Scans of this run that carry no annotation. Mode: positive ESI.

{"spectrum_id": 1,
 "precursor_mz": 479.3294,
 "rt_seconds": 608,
 "ms2": {"98.9841": 32, "116.9945": 5, "124.9373": 4, "175.9587": 9, "208.9087": 4, "287.9732": 7, "303.2063": 4, "305.1567": 4, "311.1315": 6, "312.1383": 5, "353.2206": 5, "353.6844": 5, "361.2259": 4, "367.7995": 4, "391.2071": 5, "414.9845": 5, "435.3496": 4, "441.0148": 7, "471.1673": 4, "476.4068": 5, "476.9118": 4, "479.3239": 100}}

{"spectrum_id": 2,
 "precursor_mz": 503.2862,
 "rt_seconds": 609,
 "ms2": {"80.9457": 3, "140.1783": 2, "165.9271": 3, "195.1335": 2, "227.0869": 3, "239.0969": 4, "271.2520": 2, "294.2519": 3, "399.2262": 2, "447.2330": 4, "457.2740": 8, "458.2862": 3, "464.9897": 2, "500.9417": 2, "501.3344": 14, "501.3861": 5, "503.2830": 100}}

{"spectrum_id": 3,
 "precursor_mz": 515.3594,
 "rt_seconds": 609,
 "ms2": {"161.0165": 4, "171.0836": 5, "289.0620": 5, "313.1391": 5, "356.1540": 4, "357.2340": 6, "389.1685": 4, "429.0067": 6, "430.9734": 4, "434.9664": 4, "435.3679": 5, "438.2463": 6, "469.3024": 5, "471.3159": 5, "489.7502": 6, "512.0663": 4, "512.4810": 5, "513.0075": 6, "513.3473": 9, "513.3840": 9, "513.5134": 6, "515.3541": 100}}

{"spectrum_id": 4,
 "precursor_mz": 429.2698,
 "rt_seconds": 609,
 "ms2": {"90.9812": 4, "146.1019": 5, "190.8982": 4, "193.0894": 4, "220.8462": 3, "261.1328": 4, "284.8150": 4, "337.1739": 6, "371.2407": 5, "426.9888": 4, "427.3027": 100}}

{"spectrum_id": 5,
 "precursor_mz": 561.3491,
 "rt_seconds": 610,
 "ms2": {"80.9480": 9, "90.9758": 4, "109.0976": 6, "124.0892": 9, "163.1478": 6, "168.0760": 4, "282.2851": 17, "299.2996": 5, "306.2558": 4, "310.3069": 10, "391.1963": 5, "437.1982": 4, "457.2490": 4, "469.3138": 6, "470.3109": 5, "515.3194": 14, "516.3211": 7, "516.9777": 5, "517.2922": 6, "559.2636": 6, "559.3867": 100, "559.5208": 87}}

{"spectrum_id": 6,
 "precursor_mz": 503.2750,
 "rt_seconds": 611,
 "ms2": {"80.9495": 26, "175.9847": 26, "223.1632": 25, "247.2033": 23, "333.1638": 31, "341.1942": 18, "367.0381": 17, "370.2335": 20, "399.2449": 27, "400.2432": 42, "411.2947": 40, "437.2606": 17, "443.2036": 16, "457.2710": 89, "458.2858": 36, "464.9322": 16, "500.2887": 23, "501.3512": 100, "501.4682": 15}}

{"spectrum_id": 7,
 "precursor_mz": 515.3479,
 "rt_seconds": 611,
 "ms2": {"90.9760": 75, "137.1337": 72, "158.9602": 70, "181.9532": 78, "205.9373": 62, "256.2617": 57, "335.1786": 70, "347.1634": 53, "354.8148": 67, "359.3345": 85, "400.2711": 55, "427.1537": 90, "437.1795": 60, "467.3607": 100, "467.9240": 60, "470.4460": 80, "495.2723": 75, "512.3970": 88, "512.5081": 78, "513.1910": 88, "513.3730": 85, "513.4405": 57}}

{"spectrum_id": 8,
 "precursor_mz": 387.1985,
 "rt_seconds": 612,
 "ms2": {"168.0783": 3, "210.0525": 4, "262.1829": 5, "275.8595": 4, "283.1554": 4, "338.9465": 4, "341.1593": 3, "341.1978": 4, "342.1944": 4, "385.1500": 5, "385.2103": 8, "385.2565": 35, "385.3109": 8, "387.1986": 100}}

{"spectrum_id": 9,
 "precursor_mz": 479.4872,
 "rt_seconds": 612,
 "ms2": {"87.0426": 65, "98.9856": 100, "115.9654": 25, "124.9352": 36, "175.1297": 31, "186.9970": 29, "193.0816": 36, "219.1138": 38, "241.2237": 42, "279.2629": 33, "281.2858": 28, "311.1090": 62, "311.1428": 49, "311.2938": 38, "312.0674": 28, "359.1549": 26, "359.2185": 29, "375.2612": 26, "420.2364": 26, "434.9615": 28, "463.3984": 28, "477.3082": 35}}

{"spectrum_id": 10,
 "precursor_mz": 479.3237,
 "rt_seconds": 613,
 "ms2": {"97.0645": 7, "98.9841": 19, "124.9382": 9, "142.9504": 9, "150.0970": 8, "161.9815": 13, "173.1338": 9, "190.9003": 10, "210.0786": 9, "243.9509": 10, "255.2582": 9, "267.1674": 9, "302.0980": 11, "308.8110": 9, "309.1187": 13, "311.1474": 11, "333.9014": 8, "381.1813": 11, "435.1591": 10, "436.3154": 8, "476.2968": 14, "479.3240": 100}}

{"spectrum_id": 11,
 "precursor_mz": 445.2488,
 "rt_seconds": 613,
 "ms2": {"80.9483": 8, "215.1677": 3, "243.0212": 3, "293.9424": 3, "299.1458": 3, "300.1693": 4, "310.3220": 3, "346.3425": 6, "375.2233": 4, "387.2028": 3, "399.2442": 7, "400.2397": 8, "430.7155": 5, "443.1812": 4, "443.3302": 36, "445.2436": 100}}

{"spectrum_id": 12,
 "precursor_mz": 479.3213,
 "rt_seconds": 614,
 "ms2": {"80.9467": 3, "98.9873": 6, "111.1171": 5, "124.9411": 4, "218.9242": 5, "220.2629": 4, "225.1962": 5, "239.1623": 4, "267.1639": 5, "283.1732": 6, "311.1396": 14, "363.1811": 3, "419.2447": 4, "436.3582": 6, "437.9431": 5, "439.3208": 4, "442.9257": 7, "460.9672": 3, "465.3781": 5, "476.9995": 5, "477.3048": 6, "479.3231": 100}}

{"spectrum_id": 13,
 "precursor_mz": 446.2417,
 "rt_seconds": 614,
 "ms2": {"133.0991": 21, "278.0643": 14, "313.1232": 15, "333.1104": 27, "335.1618": 12, "341.1928": 44, "354.2395": 17, "359.6696": 23, "379.1581": 17, "380.2378": 14, "390.2241": 13, "399.2310": 29, "402.8756": 19, "443.3339": 45, "444.0961": 23, "444.2943": 26, "444.3554": 14, "446.2359": 100}}

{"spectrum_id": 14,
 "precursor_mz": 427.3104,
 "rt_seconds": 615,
 "ms2": {"90.9761": 80, "190.8976": 38, "193.1079": 41, "310.8336": 56, "319.1720": 48, "336.3295": 44, "380.3004": 39, "425.1359": 52, "425.2446": 57, "425.2799": 100}}

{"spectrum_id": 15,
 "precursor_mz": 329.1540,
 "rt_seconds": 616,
 "ms2": {"74.9386": 11, "90.9748": 9, "105.0521": 7, "133.0824": 10, "152.0782": 10, "181.0232": 6, "184.9722": 5, "197.0843": 7, "223.8626": 12, "227.0591": 6, "230.8839": 6, "240.8736": 6, "263.8889": 8, "281.9087": 10, "283.2694": 7, "310.2997": 7, "313.2693": 6, "327.3413": 5, "327.4014": 5, "329.1584": 100}}

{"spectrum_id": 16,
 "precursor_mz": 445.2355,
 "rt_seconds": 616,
 "ms2": {"252.1806": 3, "274.9770": 4, "280.0862": 4, "341.1911": 10, "382.4101": 6, "388.1975": 3, "399.2402": 13, "426.9527": 3, "429.2375": 3, "443.1849": 3, "443.2198": 3, "443.3077": 25, "443.3414": 13, "445.2402": 100}}

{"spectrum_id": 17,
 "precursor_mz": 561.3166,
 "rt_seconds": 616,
 "ms2": {"117.0895": 9, "239.2069": 5, "255.1239": 4, "266.3005": 4, "282.2843": 9, "283.2798": 6, "293.1870": 5, "310.3236": 5, "329.1384": 4, "391.1093": 5, "393.2274": 4, "515.3176": 12, "518.3266": 4, "519.0394": 4, "521.8666": 5, "536.3545": 8, "543.3354": 6, "554.3054": 5, "558.3848": 6, "559.3826": 85, "559.5173": 44, "561.3242": 100}}

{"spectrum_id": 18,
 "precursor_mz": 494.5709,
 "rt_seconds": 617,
 "ms2": {"98.9826": 7, "132.9856": 7, "139.1499": 7, "148.9706": 9, "158.9598": 7, "174.0155": 8, "181.1217": 9, "193.1606": 6, "203.0575": 8, "258.1160": 8, "267.1784": 7, "271.1180": 8, "274.8072": 7, "283.1791": 7, "317.1805": 9, "325.8093": 8, "352.8121": 6, "417.2027": 7, "451.0082": 8, "457.3398": 10, "471.7960": 7, "494.5639": 100}}

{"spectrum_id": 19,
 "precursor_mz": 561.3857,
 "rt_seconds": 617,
 "ms2": {"95.0854": 4, "124.0868": 8, "150.0203": 5, "165.0887": 3, "171.1435": 3, "254.9902": 5, "282.2821": 5, "299.3194": 6, "309.1501": 4, "397.0007": 4, "425.2997": 4, "435.2391": 5, "457.2820": 5, "470.3056": 4, "492.9670": 4, "515.3123": 11, "517.3050": 5, "536.7308": 6, "551.6046": 4, "559.3813": 100, "559.5234": 40, "559.8789": 9}}

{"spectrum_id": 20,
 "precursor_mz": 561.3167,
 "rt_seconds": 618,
 "ms2": {"118.0952": 6, "158.9670": 6, "175.1485": 8, "209.1160": 6, "216.9189": 6, "225.0233": 6, "232.1301": 7, "265.2544": 7, "268.9498": 6, "282.2789": 21, "310.3109": 8, "395.2333": 7, "401.2435": 7, "422.2788": 6, "459.2908": 6, "515.3238": 20, "517.3311": 6, "527.4951": 8, "546.0187": 6, "557.9868": 7, "559.3843": 100, "559.5203": 70}}

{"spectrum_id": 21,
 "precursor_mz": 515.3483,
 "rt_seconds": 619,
 "ms2": {"81.0695": 3, "140.9713": 3, "187.1498": 2, "231.0968": 2, "236.0549": 2, "245.8260": 2, "256.2657": 5, "309.1712": 2, "318.2110": 3, "343.4271": 3, "351.2622": 3, "353.2417": 2, "377.0159": 3, "450.9767": 3, "495.3764": 4, "508.9894": 4, "512.2946": 2, "512.4608": 2, "512.4929": 3, "512.9931": 3, "513.3552": 4, "515.3547": 100}}

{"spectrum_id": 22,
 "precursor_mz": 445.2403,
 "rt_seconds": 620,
 "ms2": {"107.9663": 4, "165.0804": 5, "191.1383": 3, "201.0747": 4, "210.0349": 3, "275.0050": 4, "275.0891": 4, "280.0720": 3, "297.1117": 7, "309.2546": 5, "327.1955": 4, "352.6671": 5, "354.6907": 4, "355.6796": 8, "381.1948": 5, "387.1675": 4, "390.7099": 4, "397.9725": 3, "399.2298": 8, "413.4468": 7, "443.3244": 32, "445.2434": 100}}

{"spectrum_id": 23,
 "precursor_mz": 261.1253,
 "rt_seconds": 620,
 "ms2": {"90.9773": 100, "124.0870": 59, "133.0712": 88, "229.9035": 56, "233.0790": 63}}

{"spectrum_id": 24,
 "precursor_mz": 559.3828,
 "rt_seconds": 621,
 "ms2": {"124.0864": 7, "140.0339": 5, "164.1104": 5, "173.1536": 5, "203.1326": 12, "214.9931": 5, "280.2625": 7, "310.0538": 7, "314.1990": 6, "317.2052": 5, "357.2073": 6, "381.0847": 6, "470.0025": 5, "505.3050": 5, "515.3119": 5, "532.7964": 5, "542.7393": 7, "556.3685": 16, "557.3378": 8, "557.3950": 13, "557.4392": 7, "559.3808": 100}}

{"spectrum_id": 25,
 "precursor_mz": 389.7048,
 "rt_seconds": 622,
 "ms2": {"80.9456": 7, "137.9685": 11, "159.1184": 8, "187.0232": 9, "190.9024": 9, "193.1183": 11, "220.9809": 6, "224.0664": 8, "267.2634": 5, "312.9422": 7, "381.0407": 6, "387.1544": 6, "387.2039": 100, "388.1487": 7, "388.2043": 28}}

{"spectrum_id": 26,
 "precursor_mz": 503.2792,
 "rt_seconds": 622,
 "ms2": {"341.1944": 42, "347.0738": 28, "359.1458": 33, "415.2378": 30, "437.1963": 58, "457.2819": 50, "457.3931": 32, "458.9951": 22, "464.9670": 26, "480.0034": 28, "500.3104": 27, "501.3248": 100}}

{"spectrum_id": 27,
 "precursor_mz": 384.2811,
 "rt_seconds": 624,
 "ms2": {"87.0413": 76, "168.9702": 54, "185.0278": 68, "203.1207": 49, "261.1681": 54, "338.3412": 56, "339.3454": 49, "340.9624": 59, "382.2078": 63, "382.2276": 68, "382.3370": 49, "382.4316": 100}}

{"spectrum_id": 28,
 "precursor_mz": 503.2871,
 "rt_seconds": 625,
 "ms2": {"147.1114": 6, "150.9280": 4, "168.0813": 6, "183.1084": 5, "197.0012": 8, "201.1670": 6, "210.0704": 3, "254.9691": 3, "326.3206": 6, "331.1737": 3, "338.3398": 5, "341.2087": 4, "399.2404": 4, "415.2350": 4, "437.1935": 5, "457.2762": 8, "458.2956": 5, "496.8249": 3, "500.4693": 6, "501.3303": 14, "501.5363": 4, "503.2820": 100}}

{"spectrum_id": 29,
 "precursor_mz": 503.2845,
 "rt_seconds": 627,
 "ms2": {"95.0792": 4, "151.1498": 4, "169.0476": 5, "271.1564": 3, "293.0184": 3, "330.9897": 3, "363.1513": 4, "367.0078": 6, "408.3635": 4, "437.0984": 4, "439.2181": 3, "457.2783": 20, "458.2786": 4, "459.2839": 5, "462.9570": 2, "462.9913": 2, "498.0128": 3, "500.3746": 3, "501.3190": 4, "501.3478": 5, "501.7566": 4, "503.2799": 100}}

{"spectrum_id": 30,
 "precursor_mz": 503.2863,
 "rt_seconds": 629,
 "ms2": {"95.0839": 4, "169.0848": 4, "295.8979": 3, "365.9567": 2, "366.9650": 3, "369.1556": 2, "406.1935": 2, "411.2834": 2, "437.1873": 3, "440.4969": 2, "457.2703": 7, "458.2846": 2, "459.2871": 3, "500.2258": 2, "500.3830": 3, "501.2645": 2, "501.3536": 11, "503.2827": 100}}

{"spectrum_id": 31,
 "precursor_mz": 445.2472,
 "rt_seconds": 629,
 "ms2": {"115.9647": 16, "133.0996": 17, "155.0180": 27, "170.9776": 22, "225.1096": 19, "256.1143": 17, "314.1380": 13, "341.1961": 24, "346.7194": 16, "371.2083": 16, "377.1513": 18, "377.2719": 23, "382.9604": 19, "387.2363": 13, "399.2308": 16, "400.2418": 16, "407.0632": 13, "423.9774": 22, "443.2934": 100, "443.3212": 87}}

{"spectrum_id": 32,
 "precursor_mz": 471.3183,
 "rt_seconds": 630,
 "ms2": {"209.1388": 53, "274.2911": 98, "306.2599": 58, "336.0132": 51, "408.1995": 40, "468.2650": 51, "468.4271": 100, "468.5540": 58, "468.7916": 63, "469.2088": 42, "469.2599": 49, "469.3014": 56, "469.4629": 40}}

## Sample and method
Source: Homo sapiens
Acquired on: maXis
Study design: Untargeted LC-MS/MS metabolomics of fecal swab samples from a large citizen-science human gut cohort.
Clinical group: unhealthy (not otherwise specified)
Material: feces
Extract: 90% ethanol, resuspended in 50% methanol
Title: AmericanGut3K dataset
Tags: Fecal
Repository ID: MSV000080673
